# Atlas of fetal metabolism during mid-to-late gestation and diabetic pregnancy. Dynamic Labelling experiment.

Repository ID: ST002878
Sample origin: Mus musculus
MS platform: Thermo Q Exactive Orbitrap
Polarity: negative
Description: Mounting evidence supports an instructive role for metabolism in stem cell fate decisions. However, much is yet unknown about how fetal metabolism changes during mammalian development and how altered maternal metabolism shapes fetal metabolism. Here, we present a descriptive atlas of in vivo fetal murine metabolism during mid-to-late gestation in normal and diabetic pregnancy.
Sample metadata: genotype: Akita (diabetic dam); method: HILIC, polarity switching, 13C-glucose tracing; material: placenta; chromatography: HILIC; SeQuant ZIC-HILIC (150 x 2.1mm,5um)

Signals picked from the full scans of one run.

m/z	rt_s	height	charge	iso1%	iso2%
130.039	1368	1.2e5	-	-	-
123.018	1368	1.1e5	-	-	-
152.045	1368	1.1e5	-	-	-
96.007	1368	1.1e5	-	-	-
123.055	1368	1.1e5	-	-	-
145.050	1368	1.0e5	-	-	-
150.066	1368	1.0e5	-	-	-
164.045	1368	1.0e5	-	-	-
150.029	1368	9.4e4	-	-	-
138.029	1368	9.0e4	-	-	-
166.060	1368	8.9e4	-	-	-
81.044	1368	8.7e4	-	-	-
131.035	1368	8.6e4	-	-	-
133.050	1368	8.4e4	-	-	-
146.034	1368	8.1e4	-	-	-
140.045	1368	7.9e4	-	-	-
139.050	1368	7.9e4	-	-	-
121.050	1368	7.7e4	-	-	-
133.039	1368	7.4e4	-	-	-
127.050	1368	7.2e4	-	-	-
149.045	1368	6.8e4	-	-	-
162.066	1368	6.8e4	-	-	-
100.002	1368	6.5e4	-	-	-
161.045	1368	6.3e4	-	-	-
187.061	1368	6.0e4	-	-	-
120.019	1368	6.0e4	-	-	-
384.874	1368	5.8e4	-	-	-
141.029	1368	5.7e4	-	-	-
159.066	1368	5.6e4	-	-	-
176.045	1368	5.4e4	-	-	-
135.018	1368	5.4e4	-	-	-
151.050	1368	5.1e4	-	-	-
93.008	1368	5.0e4	-	-	-
149.034	1368	4.9e4	-	-	-
191.056	1368	4.9e4	-	-	-
205.072	1368	4.6e4	-	-	-
138.066	1368	4.5e4	-	-	-
82.040	1368	4.4e4	-	-	-
85.003	1368	4.4e4	-	-	-
154.061	1368	4.3e4	-	-	-
155.045	1368	4.2e4	-	-	-
162.029	1368	4.2e4	-	-	-
168.040	1368	4.1e4	-	-	-
94.028	1368	4.1e4	-	-	-
153.029	1368	3.8e4	-	-	-
201.076	1368	3.8e4	-	-	-
100.039	1368	3.7e4	-	-	-
76.986	1368	3.7e4	-	-	-
135.030	1368	3.6e4	-	-	-
177.040	1368	3.6e4	-	-	-
193.072	1368	3.5e4	-	-	-
108.055	1368	3.4e4	-	-	-
98.034	1368	3.3e4	-	-	-
137.045	1368	3.2e4	-	-	-
203.056	1368	3.2e4	-	-	-
180.040	1368	3.0e4	-	-	-
94.003	1368	3.0e4	-	-	-
143.045	1368	2.8e4	-	-	-
126.018	1368	2.8e4	-	-	-
132.019	1368	2.7e4	-	-	-
216.088	1368	2.6e4	-	-	-
97.003	1368	2.6e4	-	-	-
112.002	1368	2.6e4	-	-	-
167.045	1368	2.4e4	-	-	-
174.066	1368	2.4e4	-	-	-
158.034	1368	2.4e4	-	-	-
79.029	1368	2.3e4	-	-	-
180.076	1368	2.2e4	-	-	-
190.061	1368	2.2e4	-	-	-
90.008	1368	2.2e4	-	-	-
209.066	1368	2.0e4	-	-	-
163.050	1368	2.0e4	-	-	-
140.034	1368	1.9e4	-	-	-
218.067	1368	1.8e4	-	-	-
221.067	1368	1.8e4	-	-	-
115.013	1368	1.7e4	-	-	-
230.067	1368	1.6e4	-	-	-
124.014	1368	1.5e4	-	-	-
183.066	1368	1.5e4	-	-	-
168.076	1368	1.5e4	-	-	-
188.045	1368	1.4e4	-	-	-
121.039	1371	1.5e5	-	-	-
119.023	1371	1.1e5	-	-	-
163.061	1371	1.0e5	-	-	-
114.018	1371	9.8e4	-	-	-
124.050	1371	9.3e4	-	-	-
175.061	1371	8.6e4	-	-	-
110.023	1371	6.9e4	-	-	-
178.061	1371	5.9e4	-	-	-
112.039	1371	5.9e4	-	-	-
189.077	1371	5.7e4	-	-	-
348.385	1371	5.3e4	-	-	-
179.056	1371	5.1e4	-	-	-
116.024	1371	4.9e4	-	-	-
173.045	1371	4.9e4	-	-	-
111.055	1371	4.8e4	-	-	-
122.023	1371	3.3e4	-	-	-
182.056	1371	2.8e4	-	-	-
129.029	1371	2.7e4	-	-	-
101.034	1371	2.7e4	-	-	-
